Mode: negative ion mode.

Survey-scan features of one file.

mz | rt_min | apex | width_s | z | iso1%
291.099 | 6.91 | 2.3e6 | 4 | - | -
298.141 | 6.91 | 2.0e6 | 5 | - | -
437.309 | 6.91 | 1.9e6 | 3 | - | -
774.331 | 6.91 | 1.9e6 | 6 | 1 | 37
269.115 | 6.91 | 1.9e6 | 9 | - | -
183.113 | 6.91 | 1.8e6 | 5 | - | -
428.077 | 6.91 | 1.7e6 | 6 | - | -
165.019 | 6.91 | 1.4e6 | 32 | - | -
629.267 | 6.91 | 1.3e6 | 2 | - | -
373.125 | 6.91 | 1.1e6 | 4 | - | -
483.246 | 6.91 | 9.4e5 | 3 | - | -
222.077 | 6.91 | 8.5e5 | 28 | - | -
385.093 | 6.91 | 8.3e5 | 7 | - | -
275.104 | 6.92 | 5.4e6 | 4 | 1 | 16
451.325 | 6.92 | 5.0e6 | 3 | 1 | 30
314.115 | 6.92 | 3.4e6 | 4 | - | -
327.029 | 6.92 | 3.4e6 | 4 | 1 | 15
493.372 | 6.92 | 1.8e6 | 4 | 1 | 36
359.001 | 6.92 | 1.6e6 | 3 | - | -
122.969 | 6.92 | 1.6e6 | 2 | - | -
426.098 | 6.92 | 1.3e6 | 3 | - | -
456.181 | 6.92 | 1.3e6 | 5 | - | -
258.098 | 6.92 | 1.2e6 | 5 | - | -
264.088 | 6.92 | 1.0e6 | 5 | - | -
194.045 | 6.92 | 9.8e5 | 9 | - | -
428.113 | 6.92 | 9.0e5 | 5 | - | -
149.027 | 6.92 | 8.6e5 | 5 | - | -
196.996 | 6.92 | 6.0e6 | 2 | - | -
465.341 | 6.92 | 5.1e6 | 3 | 1 | 33
139.006 | 6.92 | 4.1e6 | 4 | - | -
200.859 | 6.92 | 2.8e6 | 2 | - | -
195.999 | 6.92 | 2.6e6 | 2 | - | -
148.952 | 6.92 | 1.5e6 | 2 | - | -
131.915 | 6.92 | 1.3e6 | 4 | - | -
415.045 | 6.92 | 1.2e6 | 3 | - | -
249.020 | 6.92 | 1.2e6 | 2 | - | -
507.387 | 6.92 | 1.1e6 | 4 | - | -
375.029 | 6.92 | 1.1e6 | 3 | - | -
114.933 | 6.93 | 6.7e6 | 4 | - | -
133.923 | 6.93 | 6.5e6 | 4 | 1 | 9
98.938 | 6.93 | 5.6e6 | 4 | - | -
117.918 | 6.93 | 5.4e6 | 4 | - | -
479.356 | 6.93 | 3.9e6 | 4 | 1 | 32
102.931 | 6.93 | 3.3e6 | 4 | - | -
130.928 | 6.93 | 3.2e6 | 4 | - | -
145.930 | 6.93 | 2.3e6 | 3 | - | -
189.076 | 6.93 | 2.2e6 | 13 | - | -
97.930 | 6.93 | 1.8e6 | 6 | - | -
118.935 | 6.93 | 1.5e6 | 3 | - | -
429.159 | 6.93 | 1.3e6 | 2 | - | -
136.040 | 6.93 | 1.1e6 | 11 | - | -
134.987 | 6.93 | 1.1e6 | 3 | - | -
463.034 | 6.93 | 1.0e6 | 3 | - | -
226.963 | 6.94 | 4.0e6 | 3 | - | -
128.928 | 6.94 | 2.4e6 | 4 | - | -
134.921 | 6.94 | 2.2e6 | 4 | - | -
309.107 | 6.94 | 2.1e6 | 5 | - | -
154.990 | 6.94 | 2.0e6 | 2 | - | -
263.102 | 6.94 | 1.2e6 | 6 | - | -
138.019 | 6.94 | 1.2e6 | 7 | - | -
161.081 | 6.94 | 9.2e5 | 8 | - | -
294.950 | 6.94 | 8.7e5 | 2 | - | -
167.034 | 6.95 | 4.6e6 | 5 | 1 | 11
162.055 | 6.95 | 4.5e6 | 4 | 1 | 9
611.311 | 6.95 | 2.4e6 | 3 | 1 | 39
498.227 | 6.95 | 1.6e6 | 3 | - | -
325.033 | 6.95 | 1.6e6 | 5 | - | -
339.057 | 6.95 | 1.3e6 | 4 | - | -
142.981 | 6.95 | 1.2e6 | 8 | - | -
329.067 | 6.95 | 1.2e6 | 7 | - | -
407.045 | 6.95 | 9.5e5 | 3 | - | -
355.044 | 6.95 | 9.4e5 | 3 | - | -
369.022 | 6.95 | 9.3e5 | 3 | - | -
195.029 | 6.96 | 6.8e6 | 5 | 1 | 11
144.045 | 6.96 | 6.5e6 | 9 | 1 | 10
137.024 | 6.96 | 5.7e6 | 7 | - | -
253.072 | 6.96 | 5.6e6 | 3 | 1 | 14
179.034 | 6.96 | 5.5e6 | 7 | 1 | 10
724.872 | 6.96 | 4.6e6 | 2 | - | -
180.066 | 6.96 | 2.8e6 | 5 | - | -
371.038 | 6.96 | 2.7e6 | 4 | 1 | 15
174.055 | 6.96 | 2.5e6 | 5 | - | -
113.980 | 6.96 | 2.1e6 | 3 | - | -
205.050 | 6.96 | 1.8e6 | 4 | - | -
202.051 | 6.96 | 1.6e6 | 6 | - | -
152.991 | 6.96 | 1.5e6 | 3 | - | -
98.971 | 6.96 | 1.4e6 | 6 | - | -
191.034 | 6.96 | 1.3e6 | 5 | - | -
149.024 | 6.96 | 1.2e6 | 4 | - | -
127.037 | 6.96 | 1.2e6 | 2 | - | -
209.045 | 6.96 | 1.1e6 | 7 | - | -
189.055 | 6.96 | 1.1e6 | 5 | - | -
150.055 | 6.96 | 8.8e5 | 7 | - | -
237.077 | 6.97 | 6.5e6 | 4 | 1 | 11
415.103 | 6.97 | 5.7e6 | 4 | 1 | 25
118.029 | 6.97 | 2.1e6 | 20 | - | -
399.108 | 6.97 | 2.1e6 | 4 | - | -
172.040 | 6.97 | 1.9e6 | 4 | - | -
384.251 | 6.97 | 1.9e6 | 3 | - | -
166.050 | 6.97 | 1.6e6 | 6 | - | -
